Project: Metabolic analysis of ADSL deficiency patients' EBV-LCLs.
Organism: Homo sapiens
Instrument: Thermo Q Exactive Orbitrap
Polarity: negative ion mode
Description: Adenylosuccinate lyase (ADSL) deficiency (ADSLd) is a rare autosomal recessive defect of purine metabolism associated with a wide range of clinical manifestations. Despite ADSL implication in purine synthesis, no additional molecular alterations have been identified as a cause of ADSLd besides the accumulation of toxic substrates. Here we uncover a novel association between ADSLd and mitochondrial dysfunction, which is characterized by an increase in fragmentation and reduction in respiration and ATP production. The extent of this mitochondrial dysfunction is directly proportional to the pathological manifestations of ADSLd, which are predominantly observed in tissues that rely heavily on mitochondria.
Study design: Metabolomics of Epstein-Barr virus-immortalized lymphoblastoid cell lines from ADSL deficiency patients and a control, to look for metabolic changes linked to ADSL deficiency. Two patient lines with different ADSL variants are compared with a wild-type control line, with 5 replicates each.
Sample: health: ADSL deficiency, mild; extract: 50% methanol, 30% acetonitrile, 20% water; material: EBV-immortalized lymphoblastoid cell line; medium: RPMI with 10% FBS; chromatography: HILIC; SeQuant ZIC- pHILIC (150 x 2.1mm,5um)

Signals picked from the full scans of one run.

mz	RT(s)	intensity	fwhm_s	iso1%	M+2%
124.025	558	8.6e4	10	-	-
329.103	558	6.0e4	7	-	-
286.978	558	5.6e4	19	-	-
160.949	558	5.0e4	12	-	-
73.030	559	5.2e5	45	-	-
125.004	559	3.6e5	20	-	-
123.994	559	3.1e5	9	-	-
273.000	559	2.4e5	23	-	-
668.031	559	1.1e5	14	-	-
94.993	559	8.6e4	14	-	-
124.047	559	6.6e4	7	-	-
604.991	559	5.0e4	18	-	-
111.947	559	4.8e4	16	-	-
167.054	559	4.6e4	27	-	-
208.985	560	4.5e5	14	-	-
125.900	560	3.5e5	11	-	-
124.022	560	3.0e5	12	-	-
208.935	560	2.2e5	5	-	-
215.033	560	1.9e5	6	-	-
136.863	560	1.4e5	9	-	-
146.046	560	1.4e5	16	-	-
272.008	560	1.3e5	20	-	-
137.036	560	1.1e5	56	-	-
124.020	560	1.1e5	24	-	-
457.994	560	9.8e4	23	-	-
219.209	560	7.6e4	7	-	-
207.087	560	7.3e4	7	-	-
124.045	560	7.0e4	10	-	-
179.071	560	5.5e4	26	-	-
219.144	560	5.3e4	5	-	-
336.099	560	5.3e4	15	-	-
152.072	561	8.9e4	39	-	-
282.252	561	5.0e4	17	-	-
375.950	563	3.6e5	25	21	18
304.071	563	3.4e5	25	-	-
298.972	563	2.3e5	21	-	-
247.982	563	1.7e5	29	-	-
229.972	563	1.4e5	30	-	-
207.830	563	7.3e4	52	-	-
194.049	563	6.1e4	14	-	-
141.019	563	5.0e4	44	-	-
203.093	563	4.5e4	26	-	-
183.139	563	4.5e4	26	-	-
376.969	564	1.6e5	11	-	-
416.962	564	6.4e4	11	-	-
267.160	564	5.5e4	28	-	-
269.964	565	2.1e5	14	-	-
321.050	565	1.2e5	17	-	-
436.114	565	7.1e4	10	-	-
317.040	565	6.3e4	9	-	-
174.077	565	5.1e4	25	-	-
88.040	566	5.0e5	6	-	-
205.160	566	9.8e4	77	-	-
259.083	566	6.3e4	54	-	-
260.980	566	6.2e4	16	-	-
386.183	566	5.4e4	54	-	-
283.119	566	4.7e4	17	-	-
277.048	568	3.3e5	10	-	-
364.093	568	3.2e5	17	14	-
335.937	568	9.8e4	10	-	-
258.982	568	7.3e4	16	-	-
158.046	568	6.6e4	25	-	-
223.109	568	5.9e4	53	-	-
189.088	568	5.5e4	9	-	-
123.045	568	5.2e4	50	-	-
137.001	568	4.7e4	20	-	-
242.052	569	9.3e4	19	-	-
130.066	569	7.3e4	5	-	-
383.012	569	6.8e4	9	-	-
298.115	569	6.7e4	8	-	-
255.088	569	6.3e4	50	-	-
269.103	569	6.1e4	47	-	-
307.167	569	5.1e4	40	-	-
190.010	569	4.6e4	9	-	-
254.026	570	1.1e5	12	-	-
140.978	570	8.2e4	41	-	-
194.059	570	6.9e4	20	-	-
281.140	570	4.7e4	41	-	-
192.026	570	4.6e4	10	-	-
170.043	571	4.9e5	14	-	-
310.115	571	4.3e5	11	-	-
283.091	571	4.1e5	9	12	-
214.033	571	2.3e5	14	-	-
276.008	571	7.0e4	9	-	-
170.090	571	6.7e4	47	-	-
186.077	571	5.8e4	44	-	-
349.163	571	5.1e4	12	-	-
313.130	571	4.8e4	29	-	-
306.013	571	4.7e4	7	-	-
227.056	571	4.5e4	16	-	-
125.900	573	3.4e5	26	-	-
261.109	573	1.1e5	10	-	-
226.039	573	8.3e4	11	-	-
94.993	573	7.6e4	28	-	-
131.048	573	7.4e4	11	-	-
297.135	573	6.4e4	42	-	-
167.035	573	5.3e4	27	-	-
172.062	573	4.6e4	39	-	-
233.103	573	4.5e4	6	-	-
206.047	574	1.4e5	52	-	-
